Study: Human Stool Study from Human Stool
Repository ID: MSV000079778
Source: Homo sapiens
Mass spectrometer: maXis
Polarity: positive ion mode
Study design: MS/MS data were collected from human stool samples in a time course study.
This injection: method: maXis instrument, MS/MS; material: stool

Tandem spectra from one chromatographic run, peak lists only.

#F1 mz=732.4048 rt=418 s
279.1339:100.0%  280.1353:15.5%  488.3456:10.4%  279.1817:8.9%  439.1741:8.9%  298.1678:7.0%  695.5898:6.7%  391.2515:6.3%  166.0929:6.1%  714.4834:5.9%  177.0556:5.7%  336.1416:5.6%  387.1175:5.6%  358.1995:5.2%

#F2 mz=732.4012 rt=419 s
279.1326:100.0%  280.1351:25.0%  439.1678:20.3%  102.0704:12.5%  496.2419:10.3%  392.2517:9.9%  133.0848:9.4%  215.1413:9.2%  393.2609:9.2%  178.0595:9.0%  280.2307:8.9%  568.8033:8.9%  729.4678:8.9%  146.0998:8.8%

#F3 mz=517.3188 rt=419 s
122.0722:100.0%  149.0814:59.5%  253.1130:41.7%  359.1526:39.6%  484.2455:32.8%  283.1219:32.4%  485.2880:32.2%  133.1017:30.9%  166.0493:30.9%  265.1128:28.4%  110.0725:26.7%  139.0972:26.5%  167.0930:24.2%  129.1023:24.0%

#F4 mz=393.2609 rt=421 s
393.2614:100.0%  391.2413:20.8%  163.1407:9.1%  259.1411:9.1%  331.2261:8.9%  159.1153:8.7%  253.1471:8.6%  155.0729:8.5%  307.2847:8.5%  193.0371:7.8%  227.0687:7.8%  347.1828:7.8%  299.1339:7.3%  315.2263:7.3%

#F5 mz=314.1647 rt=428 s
137.0605:100.0%  251.0579:15.2%  177.0910:13.4%  138.0638:13.1%  233.0490:9.0%  122.0368:7.9%  145.0652:7.7%  269.0700:5.2%  179.0002:4.8%

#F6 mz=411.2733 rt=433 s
411.2734:100.0%  129.1080:31.4%  409.2615:29.2%  332.0176:25.6%  318.2797:24.9%  159.1190:22.2%  273.0426:21.5%  147.1152:21.3%  192.0805:21.3%  137.0590:21.0%  310.2386:21.0%  332.2205:19.8%  153.0609:19.1%  365.1306:19.1%

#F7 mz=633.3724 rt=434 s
122.0730:100.0%  633.3782:52.3%  253.1168:41.9%  283.1235:36.6%  336.1895:28.2%  133.0891:24.2%  265.1109:21.1%  335.1856:19.1%  123.0792:18.4%  299.1428:18.4%  615.3576:17.6%  146.0923:15.3%  317.1684:14.8%  115.0199:14.7%

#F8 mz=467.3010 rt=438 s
467.3004:100.0%  350.2733:30.2%  352.2874:25.9%  351.1631:22.5%  407.2757:22.2%  159.1271:21.7%  171.1176:21.0%  465.2853:20.7%  157.1057:19.2%  324.2262:19.2%  161.0972:19.0%  131.0915:18.5%  365.2763:17.5%  304.2640:17.1%

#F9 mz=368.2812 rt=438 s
177.0547:100.0%  145.0301:58.2%  161.0613:32.4%  117.0341:31.4%  146.0322:24.6%  135.1187:23.9%  132.0124:19.2%  178.0620:17.7%  285.1167:17.2%  226.0953:16.8%  253.0869:16.8%  149.0566:16.7%  283.0055:15.4%  136.9952:15.2%

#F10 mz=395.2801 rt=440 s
395.2809:100.0%  393.2659:88.4%  280.2648:32.9%  119.0873:15.2%  333.2472:14.0%  380.3185:13.8%  335.2560:11.1%  155.0738:10.5%  133.1032:10.1%  201.0822:9.8%  393.2171:9.3%  120.0888:8.6%  136.0772:8.6%  388.1475:7.9%

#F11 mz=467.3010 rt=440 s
467.3002:100.0%  407.2775:13.5%  366.2768:11.8%  173.1356:10.7%  365.2715:10.6%  389.2682:9.6%  352.2869:9.3%  465.2835:8.7%  351.2640:8.4%  350.2719:8.3%  173.0967:8.2%  141.0678:7.4%  409.3066:7.0%  361.1599:6.6%

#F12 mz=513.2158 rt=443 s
513.2137:100.0%  137.0628:50.5%  453.1932:39.0%  393.1744:31.6%  193.0909:30.0%  167.0709:27.3%  217.1221:23.9%  140.0710:21.3%  163.0781:18.7%  454.1946:18.6%  195.0958:15.8%  327.2875:14.6%  253.1064:14.2%  320.3056:14.2%

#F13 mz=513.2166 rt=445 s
513.2170:100.0%  167.0733:60.2%  393.1699:48.6%  137.0614:40.7%  453.1924:39.1%  193.0909:35.1%  465.2615:24.1%  394.1779:18.1%  447.2572:15.9%  189.0546:15.8%  194.0963:14.5%  371.1790:13.0%  426.2852:12.7%  454.2018:12.6%

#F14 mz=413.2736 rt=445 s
413.2734:100.0%  334.2771:31.5%  234.2240:27.3%  118.0550:25.0%  394.2967:24.5%  411.2730:22.4%  395.3013:21.3%  135.1192:19.8%  161.1398:18.3%  243.1749:16.8%  316.2697:16.8%  252.2347:15.5%  255.2150:15.0%  217.1921:14.9%

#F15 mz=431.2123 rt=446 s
167.0730:100.0%  193.0884:68.0%  137.0632:55.2%  163.0730:25.8%  199.1157:24.4%  133.0660:22.9%  161.0637:20.9%  191.1090:20.9%  329.2109:20.7%  131.0487:20.3%  331.2245:20.3%  161.1337:19.4%  217.1258:18.8%  133.1074:16.9%

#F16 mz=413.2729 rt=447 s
413.2764:100.0%  394.3028:36.9%  118.0541:31.1%  234.2267:21.3%  294.2418:21.0%  173.1375:15.5%  119.0858:15.3%  334.1601:14.4%  214.0575:13.6%  239.0772:13.5%  372.2395:13.1%  158.0922:12.7%  121.1018:12.5%  252.2342:12.5%

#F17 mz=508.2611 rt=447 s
193.0882:100.0%  167.0729:66.4%  137.0615:57.5%  163.0777:35.4%  217.1256:28.8%  194.0898:22.7%  371.1918:18.4%  161.0602:16.6%  141.0689:13.7%  175.0780:13.1%  207.1035:13.0%  241.0856:9.6%  247.1369:8.7%  205.1227:8.4%

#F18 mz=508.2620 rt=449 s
193.0879:100.0%  167.0722:99.4%  137.0608:63.1%  163.0784:50.6%  371.1864:31.7%  203.1097:30.6%  217.1238:25.1%  207.1026:22.6%  168.0723:22.5%  194.0933:20.5%  140.0709:20.1%  248.1349:19.2%  259.1447:16.0%  421.2811:15.2%

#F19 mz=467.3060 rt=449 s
467.3055:100.0%  306.2869:23.7%  407.2729:20.2%  365.2733:15.4%  258.1432:13.5%  149.1346:13.1%  465.2886:12.8%  177.0630:12.5%  341.2322:12.5%  352.2515:12.2%  352.2912:11.4%  271.1690:10.5%  295.1538:10.5%  131.8364:10.1%

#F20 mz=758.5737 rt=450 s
393.2671:100.0%  758.5684:94.9%  391.2499:35.5%  432.3750:35.2%  394.2673:29.9%  389.2363:24.1%  476.3965:22.1%  388.3455:18.4%  392.2655:17.5%  223.1459:17.3%  453.1945:16.0%  117.0947:15.8%  299.1313:15.6%  321.1467:15.1%

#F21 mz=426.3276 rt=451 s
308.2621:100.0%  309.2660:23.3%  262.2578:21.0%  121.1045:9.2%  263.2596:8.5%  150.1266:8.3%  232.1664:7.5%  135.1185:7.4%  310.2762:7.2%  131.0853:6.5%  350.2695:6.1%  278.1790:6.0%  149.1319:5.9%  300.3005:5.6%

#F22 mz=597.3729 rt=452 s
180.1040:100.0%  181.1070:23.0%  126.0949:12.8%  470.2688:12.2%  122.0712:11.5%  129.1045:10.4%  478.3851:10.3%  124.0829:10.0%  421.2616:9.6%  577.3428:9.4%  227.1006:9.2%  429.2302:8.5%  219.2100:8.3%  177.1163:8.2%

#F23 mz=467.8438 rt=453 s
256.2652:100.0%  407.2784:83.1%  352.2512:79.7%  306.2816:73.3%  282.2792:70.9%  295.1607:70.9%  242.2155:70.4%  365.2703:70.4%  435.2534:69.7%  128.1089:69.2%  131.0880:69.2%  371.1811:65.1%  147.1184:64.5%  133.1018:61.1%

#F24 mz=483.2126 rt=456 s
483.2122:100.0%  137.0642:81.3%  163.0797:32.4%  366.2716:32.3%  423.1876:28.6%  363.1665:28.1%  177.0972:19.9%  217.1264:14.7%  178.0927:14.1%  186.1173:12.3%  131.0574:11.3%  159.0522:11.2%  138.0654:10.9%  363.3414:10.9%

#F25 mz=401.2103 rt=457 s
137.0649:100.0%  163.0802:33.7%  131.0531:18.6%  177.0973:13.6%  217.1289:13.3%  284.2679:12.9%  185.0982:11.3%  145.0688:10.2%  103.0587:10.1%  254.2524:10.1%  238.2622:9.9%  138.0678:9.8%  139.0686:7.8%  164.0876:7.6%

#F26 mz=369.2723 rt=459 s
177.0589:100.0%  145.0317:86.2%  369.2727:42.3%  285.1200:30.2%  253.0946:27.9%  117.0372:27.6%  178.0598:18.7%  191.1157:17.7%  254.0936:17.3%  161.0605:16.6%  143.0571:16.5%  149.0657:14.7%  350.3115:14.6%  312.2141:14.2%

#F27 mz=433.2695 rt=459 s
433.2685:100.0%  331.2348:37.2%  137.0708:16.1%  373.2440:14.9%  413.3116:14.3%  135.1170:11.7%  185.1375:11.6%  133.0698:10.9%  107.0875:10.7%  213.1685:9.9%  191.1136:9.7%  253.2021:8.6%  149.0602:8.5%  148.0934:8.4%

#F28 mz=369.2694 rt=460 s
145.0331:100.0%  177.0589:95.6%  369.2645:69.7%  137.0662:44.2%  161.0615:30.9%  253.0936:27.6%  118.0386:23.3%  146.0407:20.8%  117.0363:20.3%  261.1348:20.3%  149.0586:15.9%  137.0453:14.6%  225.0973:14.6%  263.1495:14.6%

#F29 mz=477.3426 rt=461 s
141.0697:100.0%  477.3420:90.0%  417.3204:22.0%  137.0626:21.9%  142.0707:12.0%  418.3307:8.9%  163.0777:8.6%  217.1230:6.0%  95.0622:4.8%  475.3281:4.8%  123.0553:4.7%  117.0729:4.6%  151.0821:4.6%  276.1529:4.6%

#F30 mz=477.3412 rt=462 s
141.0689:100.0%  477.3422:66.9%  417.3206:13.5%  142.0739:10.9%  137.0625:6.2%  418.3224:5.2%

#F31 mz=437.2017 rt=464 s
437.2009:100.0%  435.2826:25.1%  136.1301:18.9%  249.1484:18.5%  186.1372:17.0%  434.2627:15.2%  245.1252:14.1%  421.3073:13.4%  303.1234:13.1%  109.1034:12.9%  339.3192:12.9%  271.2076:12.6%  189.1718:11.6%  229.0972:11.2%

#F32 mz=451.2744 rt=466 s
451.2739:100.0%  139.0521:36.1%  391.2473:29.7%  449.2575:27.9%  187.1470:25.8%  160.0991:24.9%  131.0847:21.0%  168.0908:20.1%  295.1598:19.8%  159.1210:19.6%  149.1375:19.4%  119.0833:19.0%  295.2102:18.7%  158.0860:17.6%

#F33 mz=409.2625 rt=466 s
321.1714:100.0%  153.0543:23.6%  407.2537:22.4%  167.0712:21.7%  171.1300:20.4%  294.2518:20.1%  357.2885:18.8%  91.0533:18.1%  131.0878:18.1%  347.2150:17.3%  279.1664:15.0%  332.2599:14.1%  391.2446:14.0%  140.0449:13.8%

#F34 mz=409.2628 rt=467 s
321.1721:100.0%  407.2476:43.5%  357.2826:35.9%  332.2653:32.2%  322.1697:31.9%  349.2530:30.3%  409.2613:28.1%  147.1188:23.7%  191.1115:23.0%  290.2893:20.1%  153.0550:19.1%  193.1206:18.9%  135.0133:18.2%  149.1345:18.0%

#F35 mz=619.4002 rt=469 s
619.4011:100.0%  122.0739:97.5%  540.0150:47.9%  331.1942:20.3%  455.9958:19.2%  478.0002:18.7%  617.3879:18.4%  219.1246:18.2%  617.3403:18.0%  284.1340:17.7%  133.0907:17.3%  167.0979:17.2%  583.3794:17.0%  475.9947:16.9%

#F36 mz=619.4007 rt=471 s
122.0747:100.0%  619.4061:84.6%  540.0231:72.9%  319.2751:35.4%  475.9941:33.4%  283.1299:29.0%  288.0948:21.9%  393.9736:21.9%  558.0309:20.7%  477.9960:19.4%  163.1091:19.0%  123.0805:18.5%  473.2998:18.0%  351.9676:17.6%

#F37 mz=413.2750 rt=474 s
413.2747:100.0%  119.0892:10.5%  135.0833:7.2%  177.0586:4.5%  147.1187:4.3%  120.0857:4.0%  215.1843:3.3%  115.0576:2.9%  357.2827:2.8%  411.2505:2.8%  204.1174:2.7%  350.3528:2.7%  145.0310:2.7%  232.1426:2.7%

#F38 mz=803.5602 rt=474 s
413.2748:100.0%  414.2774:31.4%  409.1806:11.7%  410.1872:8.9%  437.2025:5.8%  433.2605:5.4%  415.2844:4.9%  431.2882:4.7%  409.2629:4.4%  393.2728:4.3%

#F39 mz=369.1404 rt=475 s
177.0584:100.0%  145.0320:63.5%  161.0631:23.4%  253.0906:20.1%  285.1180:19.1%  117.0364:12.6%  137.0624:11.1%  149.0627:8.8%  151.0784:8.8%  178.0612:8.6%  136.0561:8.2%  225.0935:6.4%  146.0371:5.9%  221.0640:5.3%

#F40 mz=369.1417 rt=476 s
177.0590:100.0%  145.0324:72.4%  161.0636:21.2%  285.1177:19.8%  253.0912:19.5%  117.0370:15.8%  149.0633:9.9%  151.0786:8.8%  178.0624:8.2%  225.0960:8.2%  136.0549:8.1%  146.0367:7.5%  137.0631:5.3%  219.0695:4.8%

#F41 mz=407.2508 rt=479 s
407.2461:100.0%  347.2294:76.4%  325.2616:55.0%  250.2572:48.7%  308.2664:48.7%  309.2666:44.2%  372.2697:33.8%  371.2669:32.7%  147.1217:29.4%  355.2676:29.4%  326.2603:28.8%  215.1476:27.3%  193.1261:26.8%  259.1726:26.2%

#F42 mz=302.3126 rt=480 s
302.3116:100.0%  284.2994:13.5%  165.1099:9.1%  171.1077:5.2%  240.2737:5.1%  106.0893:4.9%  285.3012:4.8%  258.2834:4.6%  161.0592:4.4%  149.1316:4.0%  258.2329:4.0%  77.9199:3.6%  180.1104:3.0%  162.1087:2.9%

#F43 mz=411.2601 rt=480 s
411.2598:100.0%  119.0883:35.0%  250.2566:34.8%  251.2648:18.4%  118.0538:12.0%  195.0648:11.7%  259.1537:11.7%  160.1022:11.5%  159.1239:11.5%  147.0902:11.4%  309.2697:10.2%  91.0595:9.9%  107.0892:9.6%  137.0661:9.6%

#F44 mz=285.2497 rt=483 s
95.0890:100.0%  109.1050:66.5%  91.0576:64.0%  107.0892:63.3%  135.1198:59.6%  105.0742:46.7%  121.1044:42.0%  93.0739:39.5%  240.2801:26.4%  119.0899:24.9%  201.0614:24.3%  108.0909:23.5%  92.0621:20.3%  123.1189:19.7%

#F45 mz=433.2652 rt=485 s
119.0890:100.0%  433.2645:75.2%  135.0834:74.6%  107.0886:33.4%  331.2306:30.3%  133.0690:13.5%  129.0561:11.3%  108.0931:7.7%  375.2594:7.5%  120.0914:7.3%  136.0866:6.7%  157.1025:6.5%  373.2463:6.5%  281.1455:6.1%

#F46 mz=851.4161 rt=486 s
437.2029:100.0%  438.2055:25.9%  435.2806:19.7%  433.2662:13.6%  437.2957:13.4%  434.2668:6.0%  439.2106:5.4%  438.2984:5.0%  436.2820:5.0%  567.1639:4.8%

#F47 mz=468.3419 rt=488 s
308.2647:100.0%  262.2584:25.8%  350.3105:18.1%  309.2676:17.3%  351.3113:7.0%  304.3055:6.7%  135.1193:5.9%  174.1183:5.1%  310.2722:4.7%  121.1024:4.5%  305.3054:4.2%  320.2986:4.2%

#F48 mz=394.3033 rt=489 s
118.0519:100.0%  394.2990:85.3%  356.2751:38.4%  310.2667:38.1%  337.2614:33.6%  294.2498:33.4%  142.0928:32.8%  145.1042:31.7%  121.1030:28.5%  159.1180:28.2%  283.1694:27.4%  256.1870:24.3%  95.0896:23.7%  246.1648:23.7%

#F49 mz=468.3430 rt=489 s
308.2637:100.0%  350.3121:62.5%  309.2661:23.6%  262.2577:19.7%  304.3052:12.2%  351.3178:11.8%  109.1033:8.5%  174.1145:7.7%  308.3129:6.5%  149.1359:6.4%  263.2568:6.3%  95.0879:6.2%  121.1066:6.1%  135.1200:6.1%

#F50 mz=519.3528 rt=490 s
141.0692:100.0%  519.3530:82.4%  417.3188:14.9%  142.0739:10.2%  418.3219:7.7%  459.3310:7.7%  95.0631:4.1%

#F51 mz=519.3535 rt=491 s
141.0695:100.0%  519.3524:63.6%  417.3172:16.0%  459.3306:9.0%  142.0714:7.0%  143.0764:4.1%

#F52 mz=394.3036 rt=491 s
137.0634:100.0%  118.0515:92.6%  394.3049:64.6%  294.2468:43.8%  135.1198:40.6%  310.2635:37.9%  151.1164:36.9%  145.1043:33.4%  211.1489:30.7%  392.2520:30.3%  215.1815:29.7%  187.1487:29.1%  157.1050:27.1%  168.1792:25.8%

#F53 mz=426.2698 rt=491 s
285.2471:100.0%  265.1566:28.1%  286.2546:24.4%  233.1602:22.5%  147.1208:21.5%  313.2679:20.8%  107.0480:20.7%  121.1044:20.5%  223.1362:18.9%  228.1740:18.6%  133.1052:17.6%  270.2462:17.4%  254.2554:17.2%  221.7581:16.7%

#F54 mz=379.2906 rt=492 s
379.2891:100.0%  145.1038:13.5%  247.1417:12.3%  251.1865:10.9%  377.2777:10.9%  341.2204:10.8%  361.2035:10.5%  147.1237:9.8%  242.1953:9.1%  153.0482:8.9%  146.0311:8.8%  129.0517:8.5%  199.0995:8.5%  110.0705:8.3%

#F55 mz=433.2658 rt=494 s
433.2663:100.0%  331.2310:35.6%  119.0891:13.6%  135.0834:12.0%  333.2477:9.5%  373.2424:8.8%  375.2563:7.8%  332.2350:6.6%  307.1600:5.6%  336.2973:5.2%  270.2462:5.2%  319.1555:4.6%  293.1409:4.5%  333.1732:4.4%

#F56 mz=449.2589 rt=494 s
139.0544:100.0%  361.1720:40.9%  449.2614:32.1%  221.0853:31.2%  145.1064:27.6%  125.0242:21.7%  189.1676:18.4%  376.2018:17.9%  388.2461:17.3%  264.1457:17.2%  137.0672:15.7%  295.1544:15.5%  199.1529:15.1%  264.2691:15.1%

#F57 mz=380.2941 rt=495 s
380.2936:100.0%  129.1036:23.2%  207.1005:22.0%  159.1197:21.6%  205.1315:20.8%  177.0605:19.8%  146.0723:18.2%  201.1212:17.9%  243.1118:17.7%  235.0977:17.2%  203.1843:16.9%  253.0961:16.9%  110.0725:16.5%  157.0180:16.5%

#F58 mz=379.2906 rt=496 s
379.2898:100.0%  177.0667:12.1%  361.2387:10.8%  377.2773:10.7%  131.0509:10.1%  197.1365:9.8%  305.2318:9.5%  147.1211:9.2%  119.0902:8.8%  164.1587:8.2%  117.0427:7.9%  159.0871:7.9%  223.7995:7.8%  237.0056:7.8%

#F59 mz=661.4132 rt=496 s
661.4130:100.0%  122.0748:64.8%  379.2887:23.9%  375.2603:19.4%  643.3863:9.6%  123.0813:9.4%  380.2943:8.0%  124.0898:7.5%  139.1022:7.5%  133.0870:6.9%  377.2751:6.6%  283.1248:6.5%  301.2618:6.3%  155.0910:5.8%

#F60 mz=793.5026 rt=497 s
437.2022:100.0%  438.2068:43.2%  379.2892:26.3%  435.2806:14.2%  380.2869:8.7%  437.2837:6.1%  375.2621:5.8%  439.2099:5.8%  433.2603:5.6%  377.2716:5.4%  376.2609:4.3%

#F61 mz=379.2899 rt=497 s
379.2885:100.0%  377.2732:22.0%  155.0731:13.9%  361.2427:12.3%  215.1801:11.3%  137.0621:8.8%  98.9809:8.7%  107.0894:8.7%  211.1635:8.3%  96.1162:7.9%  276.2748:7.8%  205.1098:7.5%  113.0664:7.2%  269.9576:7.0%

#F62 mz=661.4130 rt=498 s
661.4117:100.0%  122.0750:70.7%  375.2569:27.2%  379.2896:18.0%  135.0843:13.2%  136.0794:13.2%  339.1689:11.8%  335.2403:11.0%  123.0784:10.6%  209.1182:10.1%  325.1877:8.7%  377.2754:8.7%  379.3438:8.5%  333.2546:8.2%

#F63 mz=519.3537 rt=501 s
141.0700:100.0%  519.3547:86.7%  517.1877:47.6%  517.3791:21.5%  417.3173:18.3%  119.0888:12.2%  142.0711:10.8%  449.2672:9.9%  238.2489:9.4%  418.3254:9.4%  150.0677:8.7%  219.0456:8.5%  417.3897:8.1%  421.3521:8.1%

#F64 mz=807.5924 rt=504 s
415.2907:100.0%  416.2961:36.7%  433.3000:12.4%  437.2015:9.4%  417.2989:9.4%  413.2733:9.3%  391.2552:8.6%  435.2834:6.7%  438.2056:6.0%  357.2893:4.9%  317.2562:4.1%

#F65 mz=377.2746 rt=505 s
377.2739:100.0%  357.2864:78.6%  135.1202:42.7%  147.1211:41.0%  109.1032:39.6%  161.1367:38.5%  133.1042:35.3%  145.1054:33.8%  121.1050:32.8%  175.1534:29.1%  215.1838:28.7%  105.0725:28.7%  149.1357:27.5%  107.0884:25.4%

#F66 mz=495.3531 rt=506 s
141.0696:100.0%  336.2970:84.4%  495.3547:67.8%  290.2904:33.2%  337.3011:31.1%  334.2842:22.2%  142.0726:14.5%  393.3203:14.5%  156.0729:11.3%  320.2922:10.7%  357.2825:9.8%  437.1886:9.4%  201.0905:9.4%  335.2872:9.4%

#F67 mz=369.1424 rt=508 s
177.0589:100.0%  145.0320:82.4%  285.1205:26.5%  161.0621:23.5%  253.0919:19.9%  149.0619:16.5%  117.0374:13.9%  178.0617:12.0%  175.0750:10.4%  151.0793:9.5%  137.0637:9.3%  146.0364:8.6%  219.0685:8.3%  221.0653:8.0%

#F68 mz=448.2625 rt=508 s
132.0154:100.0%  361.1693:54.5%  402.2525:40.0%  448.2597:35.0%  221.0840:34.1%  388.2407:26.3%  145.1036:24.0%  131.0891:22.6%  117.0726:19.0%  293.1400:18.6%  319.1589:18.6%  192.0361:18.5%  105.0717:16.7%  119.0888:16.2%

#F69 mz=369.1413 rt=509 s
177.0593:100.0%  145.0325:66.2%  253.0912:28.6%  161.0646:25.5%  285.1181:18.9%  146.0370:15.7%  225.0961:14.0%  175.0793:11.9%  151.0779:11.8%  137.0623:10.4%  178.0615:10.3%  117.0384:9.4%  149.0646:8.6%  136.0559:8.5%

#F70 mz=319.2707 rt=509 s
105.0729:100.0%  161.1357:72.9%  93.0722:67.5%  145.1038:61.1%  91.0579:57.1%  133.1037:53.4%  107.0890:53.0%  113.0634:50.7%  131.0903:44.6%  135.1219:39.1%  163.1522:37.2%  121.1057:36.0%  95.0877:33.5%  119.0895:33.2%

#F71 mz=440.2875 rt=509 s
299.2664:100.0%  300.2686:25.2%  438.2143:17.8%  268.2677:15.9%  155.0776:11.0%  375.2324:10.8%  438.2920:10.2%  119.0934:10.0%  137.0508:9.9%  155.0140:9.5%  437.2954:9.4%  333.2166:9.4%  95.0888:9.3%  163.1521:8.8%

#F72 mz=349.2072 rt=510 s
349.2073:100.0%  137.0618:13.6%  123.0493:12.3%  199.1223:7.4%  113.0637:6.6%  105.0736:6.5%  124.0500:6.5%  213.1676:6.5%  120.0814:6.4%  252.1394:6.4%  263.0884:6.4%  45.0406:6.3%  109.1031:6.3%  194.0304:6.2%

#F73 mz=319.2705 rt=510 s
119.0898:100.0%  105.0726:87.7%  131.0898:81.4%  113.0627:80.0%  107.0884:73.2%  133.1049:66.0%  95.0887:64.9%  147.1199:64.9%  121.1043:63.8%  109.1041:55.1%  95.0521:52.1%  93.0738:51.5%  135.1194:51.0%  91.0574:46.0%

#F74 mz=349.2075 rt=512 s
349.2063:100.0%  137.0642:35.0%  139.0828:10.7%  147.1264:9.7%  123.0478:9.6%  122.0392:9.5%  333.1385:6.6%  117.0718:6.2%  87.0067:6.2%  233.0589:6.1%  126.0997:5.8%  133.1051:5.8%  220.1309:5.8%  247.1771:5.6%

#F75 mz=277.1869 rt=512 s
137.0639:100.0%  122.0400:12.2%  138.0678:10.5%

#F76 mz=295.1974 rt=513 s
137.0631:100.0%  109.0675:13.1%  138.0657:12.1%  133.1056:10.2%  115.9665:8.0%  111.0464:7.9%  147.0847:6.8%  105.0723:6.7%  147.1187:6.5%  265.1405:6.5%  131.0891:6.4%  119.0871:6.2%  151.0785:6.2%  175.1528:5.9%

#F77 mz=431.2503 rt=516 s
431.2483:100.0%  195.1442:46.9%  329.2164:30.5%  119.0890:25.9%  295.1559:23.4%  135.0836:22.9%  173.1373:20.3%  375.2510:20.0%  121.0705:17.8%  121.1081:17.7%  147.1177:17.4%  185.1380:17.4%  271.2464:17.3%  367.2091:17.3%

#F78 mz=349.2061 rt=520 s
349.2067:100.0%  347.2303:22.8%  98.9785:22.6%  255.2161:19.6%  185.1493:17.2%  176.0805:15.8%  127.0633:15.2%  180.1153:14.8%  170.2193:13.6%  219.0905:13.6%  319.1641:13.6%  120.1033:13.4%  152.0392:13.4%  123.0458:13.2%

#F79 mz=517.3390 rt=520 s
139.0537:100.0%  517.3412:56.4%  103.0411:15.8%  121.0434:14.0%  113.0632:11.9%  136.0639:11.7%  457.3186:10.2%  140.0558:9.5%  119.0924:8.8%  184.0756:8.5%  131.0858:8.2%  135.1245:7.0%  133.0994:6.7%  141.0708:6.7%

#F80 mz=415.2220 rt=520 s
119.0891:100.0%  107.0884:17.0%  135.0832:15.9%  120.0939:13.9%  133.0676:13.2%  105.0711:6.9%  104.0678:6.8%  91.0555:6.7%  121.1074:6.7%  147.1137:6.5%  93.0733:6.5%  187.1544:6.3%  289.1414:5.9%  399.3339:5.9%

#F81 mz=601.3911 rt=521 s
122.0745:100.0%  601.3888:70.7%  283.1278:23.5%  178.0902:17.4%  265.1181:12.3%  322.3125:11.7%  133.0880:9.9%  441.3871:9.0%  212.2403:8.7%  134.0443:8.3%  280.2657:8.2%  325.1602:8.0%  123.0797:7.6%  323.1681:7.6%

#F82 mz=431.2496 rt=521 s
431.2490:100.0%  329.2149:31.9%  195.1408:11.8%  135.0793:8.8%  331.2338:8.4%  119.0883:8.1%  193.1267:7.9%  375.2587:6.8%  135.1226:6.5%  95.0892:6.0%  353.2149:5.9%  159.1187:5.6%  123.0842:5.4%  189.1650:5.2%

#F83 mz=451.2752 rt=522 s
195.0665:100.0%  137.0486:96.1%  363.1874:94.0%  182.0581:75.3%  350.3114:55.1%  389.2408:51.7%  319.1535:50.1%  351.3104:48.3%  321.1725:44.7%  364.1950:38.6%  449.2623:37.5%  138.0554:37.1%  307.1557:33.8%  361.1672:33.8%

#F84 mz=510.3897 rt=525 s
350.3132:100.0%  304.3067:37.7%  351.3158:30.1%  233.1180:8.1%  305.3102:7.0%  151.1523:6.3%  136.0639:5.2%  338.0949:5.2%  282.2339:5.0%  352.3219:4.7%  135.1213:4.6%  250.1229:4.3%  236.2345:4.3%  373.2381:4.2%

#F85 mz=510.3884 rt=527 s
350.3125:100.0%  351.3160:27.1%  304.3061:27.1%  136.0655:23.5%  233.1174:12.0%  305.3111:10.2%  132.1045:7.6%  261.1477:6.7%  135.1196:6.5%  128.1141:5.6%  248.2423:5.6%  391.2561:5.3%  294.2537:4.9%  352.3185:4.6%

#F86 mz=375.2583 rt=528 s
375.2562:100.0%  161.1354:27.6%  95.0892:25.2%  107.0907:23.8%  149.1360:21.0%  145.1026:20.1%  147.1198:18.3%  121.1031:17.9%  133.1047:17.0%  213.1708:15.8%  105.0753:15.2%  217.2019:14.1%  109.1041:14.0%  247.1671:13.8%

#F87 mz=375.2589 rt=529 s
375.2585:100.0%  315.2375:18.4%  107.0911:14.6%  337.2608:14.6%  159.1202:9.6%  133.1082:9.1%  147.1205:8.7%  185.1332:8.0%  355.2732:7.8%  373.2393:7.8%  121.1060:7.6%  105.0705:7.1%  243.1895:7.0%  109.1041:6.9%

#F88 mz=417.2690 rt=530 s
119.0885:100.0%  145.0655:21.6%  237.2263:20.9%  417.2677:20.0%  135.0823:18.2%  106.0531:15.1%  133.0681:15.1%  136.0935:13.0%  120.0896:12.7%  163.0742:10.9%  176.1571:10.7%  266.2555:10.1%  399.3023:9.7%  91.0594:9.4%

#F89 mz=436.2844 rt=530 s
434.2614:100.0%  436.2818:92.0%  374.2528:48.4%  433.2654:46.7%  147.1221:45.6%  264.2744:42.8%  133.1027:37.7%  288.1266:36.3%  141.0660:36.0%  333.2479:33.1%  375.2587:32.9%  349.2122:32.6%  105.0728:31.4%  327.2368:31.2%

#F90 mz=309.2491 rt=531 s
95.0889:100.0%  105.0739:64.7%  107.0880:59.2%  91.0587:46.3%  135.1192:40.2%  109.1040:37.8%  93.0720:36.1%  147.0487:30.5%  121.1052:28.9%  123.1217:23.2%  96.0942:19.1%  249.2312:18.7%  131.0889:14.8%  119.0879:14.5%

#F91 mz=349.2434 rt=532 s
349.2403:100.0%  98.9773:25.3%  195.1422:20.9%  347.2246:18.7%  155.0134:16.3%  137.0634:15.3%  156.1053:15.1%  177.0208:14.6%  103.0538:12.8%  161.1346:12.4%  164.0950:12.4%  174.1341:11.7%  320.9423:11.6%  255.7309:11.2%
